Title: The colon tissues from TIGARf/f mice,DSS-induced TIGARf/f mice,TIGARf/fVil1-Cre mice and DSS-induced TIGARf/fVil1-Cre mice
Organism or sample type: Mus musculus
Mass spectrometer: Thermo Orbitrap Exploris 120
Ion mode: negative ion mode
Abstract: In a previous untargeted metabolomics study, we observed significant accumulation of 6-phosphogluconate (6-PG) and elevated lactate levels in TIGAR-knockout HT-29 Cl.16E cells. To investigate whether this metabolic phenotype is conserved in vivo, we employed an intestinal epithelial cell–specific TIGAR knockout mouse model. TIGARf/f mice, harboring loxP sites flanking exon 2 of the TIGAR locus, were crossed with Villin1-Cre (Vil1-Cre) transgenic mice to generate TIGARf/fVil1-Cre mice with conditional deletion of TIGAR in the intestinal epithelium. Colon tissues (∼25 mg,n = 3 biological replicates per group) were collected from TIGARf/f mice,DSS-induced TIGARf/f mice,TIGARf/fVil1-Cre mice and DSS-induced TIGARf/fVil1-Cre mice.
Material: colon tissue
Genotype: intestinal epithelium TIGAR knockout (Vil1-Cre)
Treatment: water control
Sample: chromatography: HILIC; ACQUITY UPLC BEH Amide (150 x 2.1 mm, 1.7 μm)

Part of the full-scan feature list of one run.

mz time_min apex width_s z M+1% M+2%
85.004 11.77 3.6e5 3 - - -
328.984 11.79 1.5e5 34 - - -
116.972 11.80 1.4e5 2 - - -
101.061 11.81 1.6e5 12 - - -
94.981 11.84 2.8e5 2 - - -
246.981 11.85 1.8e5 31 - - -
85.004 11.86 5.1e5 11 1 2 -
94.981 11.87 2.7e5 1 - - -
613.463 11.89 4.6e5 4 1 45 10
94.981 11.90 3.2e5 1 - - -
116.929 11.95 3.8e5 3 - - -
73.030 11.95 1.7e5 7 - - -
655.552 12.07 1.5e5 4 1 46 12
116.929 12.07 4.6e5 9 - - -
93.021 12.10 1.8e5 22 - - -
76.970 12.12 1.6e5 18 - - -
73.029 12.15 1.9e5 8 - - -
94.981 12.16 5.0e5 17 - - -
243.899 12.17 2.0e5 30 - - -
73.030 12.19 2.1e5 4 - - -
120.032 12.22 3.2e5 110 - - -
73.029 12.24 2.0e5 1 - - -
168.989 12.28 8.9e5 98 - - -
85.004 12.28 6.5e5 28 - - -
73.029 12.30 2.5e5 5 - - -
76.970 12.30 1.9e5 9 - - -
120.032 12.31 3.3e5 4 - - -
73.029 12.35 2.7e5 3 - - -
135.020 12.36 1.8e5 33 - - -
212.075 12.37 3.1e5 87 - - -
242.985 12.37 2.2e5 83 - - -
76.970 12.38 2.2e5 5 - - -
94.981 12.39 6.6e5 13 - - -
93.021 12.39 1.9e5 1 - - -
374.879 12.39 1.9e5 25 - - -
161.914 12.39 1.7e5 24 - - -
101.061 12.43 2.8e5 36 - - -
119.947 12.44 3.1e5 47 - - -
85.004 12.45 6.9e5 1 - - -
160.935 12.46 1.4e5 18 - - -
119.947 12.47 2.9e5 19 - - -
502.850 12.48 3.3e5 18 - - -
587.828 12.49 2.8e5 16 - - -
672.805 12.49 1.8e5 14 - - -
486.876 12.50 3.9e5 18 - - -
392.850 12.50 2.2e5 22 - - -
356.920 12.50 1.5e5 35 - - -
656.831 12.50 1.4e5 14 - - -
85.004 12.51 9.6e5 4 - - -
401.898 12.51 5.8e5 18 - - -
334.938 12.51 5.6e5 37 1 25 -
417.872 12.51 2.7e5 18 - - -
280.997 12.51 1.5e5 26 - - -
234.921 12.51 4.8e5 44 - - -
434.861 12.51 1.9e5 34 - - -
197.993 12.51 1.4e5 25 - - -
76.970 12.52 7.2e5 20 - - -
571.854 12.52 2.9e5 17 - - -
221.031 12.53 4.5e5 30 - - -
101.061 12.53 3.2e5 7 - - -
316.921 12.53 3.1e5 22 - - -
174.954 12.53 1.8e5 46 - - -
398.931 12.53 2.3e5 48 - - -
278.943 12.53 2.3e5 38 - - -
363.000 12.53 1.4e5 45 - - -
231.944 12.54 8.6e5 25 - - -
254.907 12.54 5.0e5 52 - - -
258.958 12.54 3.3e5 32 - - -
182.964 12.54 2.2e5 34 - - -
176.984 12.54 1.8e5 48 - - -
293.891 12.54 3.3e5 39 - - -
155.947 12.54 1.9e5 30 - - -
173.957 12.54 1.9e5 40 - - -
314.873 12.55 2.6e5 48 - - -
294.888 12.55 2.5e5 29 - - -
85.004 12.55 7.5e5 3 - - -
233.924 12.55 6.2e5 38 - - -
257.960 12.55 4.3e5 28 - - -
310.902 12.55 3.3e5 32 - - -
338.964 12.56 5.3e5 52 - - -
374.894 12.56 3.9e5 54 - - -
178.984 12.56 3.5e5 39 - - -
416.887 12.57 1.6e5 31 - - -
274.972 12.57 2.1e5 24 - - -
299.008 12.58 4.4e5 33 - - -
101.061 12.58 3.5e5 11 - - -
117.929 12.58 3.9e5 9 1 8 -
206.163 12.58 2.3e5 60 - - -
332.884 12.58 2.2e5 48 - - -
166.984 12.58 2.0e5 39 - - -
73.030 12.59 5.0e5 10 - - -
73.029 12.64 6.1e5 1 - - -
120.032 12.64 3.6e5 125 - - -
297.153 12.65 3.7e5 67 - - -
73.030 12.66 6.2e5 2 - - -
381.231 12.66 1.9e5 46 - - -
73.029 12.68 6.9e5 2 - - -
224.056 12.68 1.9e5 48 - - -
73.029 12.75 9.9e5 4 - - -
255.124 12.77 2.2e5 47 - - -
